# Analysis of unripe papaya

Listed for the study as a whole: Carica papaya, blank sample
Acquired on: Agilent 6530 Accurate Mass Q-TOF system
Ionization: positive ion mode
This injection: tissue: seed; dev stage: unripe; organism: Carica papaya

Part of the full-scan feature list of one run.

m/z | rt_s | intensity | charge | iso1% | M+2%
265.151 | 959 | 1.8e3 | 1 | 23 | -
246.175 | 960 | 3.2e3 | 2 | 42 | -
491.343 | 960 | 2.0e3 | - | - | -
579.145 | 960 | 1.8e3 | - | - | -
245.183 | 961 | 1.2e3 | - | - | -
114.090 | 962 | 1.2e3 | - | - | -
267.178 | 965 | 1.3e3 | - | - | -
441.140 | 965 | 1.8e3 | - | - | -
182.974 | 967 | 1.3e3 | - | - | -
420.183 | 968 | 2.5e3 | - | - | -
491.343 | 969 | 1.6e3 | 1 | 48 | -
245.183 | 970 | 3.3e3 | - | - | -
59.050 | 970 | 1.7e3 | - | - | -
246.178 | 970 | 2.2e3 | - | - | -
372.198 | 971 | 2.3e3 | 1 | 32 | -
117.090 | 971 | 1.3e3 | - | - | -
188.091 | 972 | 1.7e3 | - | - | -
130.963 | 973 | 1.2e3 | - | - | -
140.953 | 974 | 1.2e3 | - | - | -
336.206 | 975 | 1.3e3 | - | - | -
267.079 | 977 | 1.5e3 | - | - | -
274.090 | 977 | 1.3e3 | - | - | -
192.064 | 978 | 3.0e3 | - | - | -
319.203 | 978 | 3.0e3 | 2 | 40 | -
152.035 | 978 | 2.5e3 | - | - | -
150.537 | 978 | 1.7e3 | - | - | -
197.037 | 978 | 1.4e3 | - | - | -
160.542 | 978 | 1.2e3 | - | - | -
150.538 | 979 | 2.4e3 | - | - | -
336.986 | 979 | 1.9e3 | - | - | -
308.038 | 979 | 1.5e3 | - | - | -
302.068 | 979 | 1.5e3 | - | - | -
530.053 | 979 | 1.2e3 | - | - | -
249.555 | 979 | 2.8e3 | - | - | -
317.041 | 979 | 2.0e3 | - | - | -
158.004 | 979 | 1.8e3 | - | - | -
250.053 | 979 | 1.8e3 | - | - | -
142.532 | 979 | 1.6e3 | - | - | -
274.093 | 979 | 1.5e3 | - | - | -
514.079 | 979 | 1.3e3 | - | - | -
257.544 | 979 | 1.4e3 | - | - | -
171.990 | 979 | 2.7e3 | - | - | -
333.014 | 979 | 2.0e3 | - | - | -
757.132 | 979 | 1.6e3 | 1 | 77 | 33
788.086 | 979 | 1.6e3 | - | - | -
409.050 | 979 | 1.4e3 | - | - | -
766.113 | 980 | 1.5e3 | - | - | -
143.023 | 980 | 1.3e3 | - | - | -
159.022 | 980 | 1.3e3 | - | - | -
772.108 | 980 | 1.3e3 | 1 | 60 | -
378.568 | 980 | 1.2e3 | 2 | 73 | -
216.049 | 980 | 2.8e3 | - | - | -
528.045 | 980 | 1.5e3 | - | - | -
138.512 | 980 | 1.3e3 | - | - | -
505.084 | 980 | 1.3e3 | 2 | 68 | -
537.044 | 980 | 1.1e3 | - | - | -
751.141 | 980 | 2.1e3 | 1 | 41 | 25
756.131 | 980 | 2.0e3 | - | - | -
129.506 | 980 | 1.2e3 | - | - | -
364.133 | 980 | 1.2e3 | - | - | -
289.025 | 980 | 2.8e3 | - | - | -
788.078 | 980 | 1.5e3 | 1 | 64 | -
197.039 | 980 | 1.4e3 | - | - | -
258.074 | 980 | 1.4e3 | - | - | -
765.109 | 981 | 1.3e3 | - | - | -
318.078 | 981 | 2.7e3 | - | - | -
307.045 | 981 | 1.5e3 | - | - | -
232.025 | 981 | 1.2e3 | - | - | -
160.045 | 981 | 1.8e3 | - | - | -
230.030 | 981 | 1.3e3 | - | - | -
193.077 | 982 | 2.0e3 | - | - | -
176.068 | 982 | 1.4e3 | - | - | -
159.019 | 983 | 1.2e3 | - | - | -
407.232 | 983 | 1.4e3 | - | - | -
346.075 | 984 | 2.0e3 | - | - | -
509.125 | 984 | 1.7e3 | 1 | 49 | -
530.106 | 985 | 1.7e3 | - | - | -
193.141 | 986 | 3.3e3 | - | - | -
117.090 | 986 | 1.5e3 | - | - | -
223.985 | 986 | 1.3e3 | - | - | -
197.077 | 987 | 1.3e3 | - | - | -
111.011 | 987 | 1.8e3 | - | - | -
432.270 | 987 | 1.2e3 | - | - | -
247.183 | 988 | 1.2e3 | - | - | -
128.023 | 990 | 1.3e3 | - | - | -
194.079 | 993 | 1.5e3 | - | - | -
158.000 | 994 | 1.4e3 | - | - | -
143.000 | 995 | 2.4e3 | - | - | -
151.083 | 995 | 1.6e3 | - | - | -
129.021 | 996 | 1.2e3 | - | - | -
182.969 | 997 | 1.3e3 | - | - | -
158.001 | 997 | 1.5e3 | - | - | -
245.184 | 999 | 2.1e3 | - | - | -
149.951 | 999 | 2.0e3 | - | - | -
182.970 | 999 | 1.1e3 | - | - | -
222.146 | 1000 | 3.4e3 | - | - | -
140.953 | 1001 | 1.2e3 | - | - | -
246.677 | 1001 | 2.2e3 | - | - | -
491.346 | 1002 | 2.7e3 | - | - | -
238.072 | 1003 | 1.6e3 | - | - | -
279.698 | 1004 | 1.2e3 | - | - | -
238.071 | 1004 | 2.0e3 | - | - | -
256.190 | 1004 | 1.2e3 | - | - | -
248.115 | 1005 | 1.9e3 | - | - | -
158.001 | 1005 | 1.4e3 | - | - | -
243.135 | 1007 | 1.2e3 | - | - | -
158.963 | 1008 | 2.9e3 | - | - | -
143.000 | 1013 | 2.6e3 | - | - | -
149.951 | 1013 | 2.1e3 | - | - | -
477.309 | 1014 | 1.2e3 | - | - | -
158.002 | 1017 | 1.4e3 | - | - | -
248.111 | 1019 | 2.2e3 | - | - | -
223.987 | 1019 | 1.7e3 | - | - | -
151.949 | 1020 | 1.3e3 | - | - | -
158.963 | 1021 | 3.2e3 | - | - | -
198.938 | 1022 | 1.2e3 | - | - | -
182.968 | 1024 | 1.2e3 | - | - | -
254.172 | 1025 | 1.3e3 | - | - | -
223.988 | 1025 | 1.1e3 | - | - | -
122.963 | 1026 | 1.6e3 | - | - | -
140.953 | 1026 | 1.3e3 | - | - | -
255.181 | 1027 | 2.3e3 | - | - | -
158.001 | 1028 | 1.4e3 | - | - | -
520.328 | 1031 | 3.3e3 | 1 | 29 | -
398.104 | 1031 | 1.2e3 | - | - | -
151.948 | 1032 | 1.2e3 | - | - | -
238.179 | 1033 | 2.2e3 | - | - | -
254.172 | 1033 | 1.2e3 | - | - | -
299.048 | 1033 | 1.5e3 | - | - | -
246.804 | 1034 | 1.3e3 | - | - | -
153.032 | 1035 | 1.2e3 | - | - | -
140.951 | 1035 | 1.2e3 | - | - | -
122.963 | 1035 | 1.8e3 | - | - | -
247.680 | 1035 | 1.3e3 | - | - | -
275.179 | 1035 | 1.2e3 | - | - | -
158.001 | 1035 | 1.5e3 | - | - | -
128.023 | 1037 | 1.1e3 | - | - | -
238.179 | 1038 | 1.3e3 | - | - | -
474.337 | 1039 | 1.2e3 | - | - | -
294.189 | 1040 | 1.9e3 | 2 | 38 | -
587.363 | 1041 | 1.4e3 | 1 | 45 | -
111.009 | 1042 | 1.9e3 | - | - | -
280.189 | 1043 | 3.0e3 | 2 | 45 | -
462.266 | 1043 | 1.3e3 | - | - | -
493.357 | 1044 | 2.9e3 | 1 | 30 | -
267.181 | 1044 | 1.6e3 | 2 | 33 | -
559.364 | 1044 | 1.3e3 | - | - | -
182.972 | 1045 | 1.2e3 | - | - | -
256.189 | 1046 | 2.8e3 | 1 | 26 | -
210.175 | 1046 | 1.4e3 | - | - | -
564.354 | 1046 | 2.1e3 | - | - | -
124.111 | 1047 | 2.0e3 | - | - | -
248.185 | 1047 | 1.4e3 | - | - | -
380.276 | 1047 | 3.6e3 | 1 | 27 | -
256.187 | 1047 | 2.7e3 | 1 | 27 | -
238.975 | 1047 | 3.1e3 | - | - | -
192.172 | 1047 | 1.7e3 | - | - | -
366.259 | 1047 | 1.3e3 | - | - | -
174.052 | 1047 | 1.3e3 | - | - | -
224.166 | 1047 | 1.5e3 | - | - | -
237.170 | 1048 | 1.4e3 | - | - | -
210.179 | 1048 | 1.6e3 | - | - | -
122.095 | 1048 | 1.3e3 | - | - | -
146.059 | 1048 | 3.0e3 | - | - | -
128.027 | 1049 | 1.5e3 | - | - | -
380.274 | 1050 | 1.6e3 | - | - | -
247.686 | 1051 | 2.6e3 | - | - | -
151.948 | 1051 | 1.2e3 | - | - | -
143.001 | 1052 | 1.9e3 | - | - | -
280.188 | 1052 | 1.6e3 | - | - | -
229.174 | 1056 | 2.2e3 | - | - | -
152.035 | 1056 | 1.2e3 | - | - | -
380.276 | 1056 | 1.9e3 | - | - | -
124.111 | 1056 | 1.2e3 | - | - | -
537.271 | 1057 | 2.8e3 | - | - | -
477.593 | 1057 | 1.2e3 | - | - | -
539.273 | 1057 | 1.3e3 | - | - | -
538.339 | 1058 | 1.4e3 | - | - | -
511.324 | 1058 | 1.5e3 | - | - | -
246.177 | 1059 | 1.4e3 | - | - | -
506.295 | 1060 | 1.3e3 | 1 | 35 | -
350.083 | 1060 | 2.3e3 | - | - | -
321.107 | 1060 | 1.2e3 | - | - | -
140.953 | 1061 | 1.2e3 | - | - | -
608.378 | 1061 | 1.2e3 | - | - | -
246.176 | 1062 | 1.4e3 | - | - | -
253.167 | 1062 | 1.3e3 | - | - | -
151.948 | 1062 | 1.2e3 | - | - | -
244.177 | 1063 | 2.1e3 | 2 | 39 | -
487.349 | 1063 | 1.8e3 | 1 | 42 | -
158.964 | 1064 | 2.6e3 | - | - | -
152.036 | 1065 | 1.2e3 | - | - | -
355.147 | 1065 | 2.1e3 | - | - | -
128.023 | 1067 | 1.3e3 | - | - | -
246.173 | 1067 | 1.3e3 | - | - | -
239.682 | 1068 | 1.4e3 | - | - | -
630.235 | 1069 | 1.2e3 | - | - | -
112.006 | 1069 | 2.0e3 | - | - | -
325.219 | 1071 | 2.9e3 | - | - | -
245.185 | 1072 | 3.2e3 | - | - | -
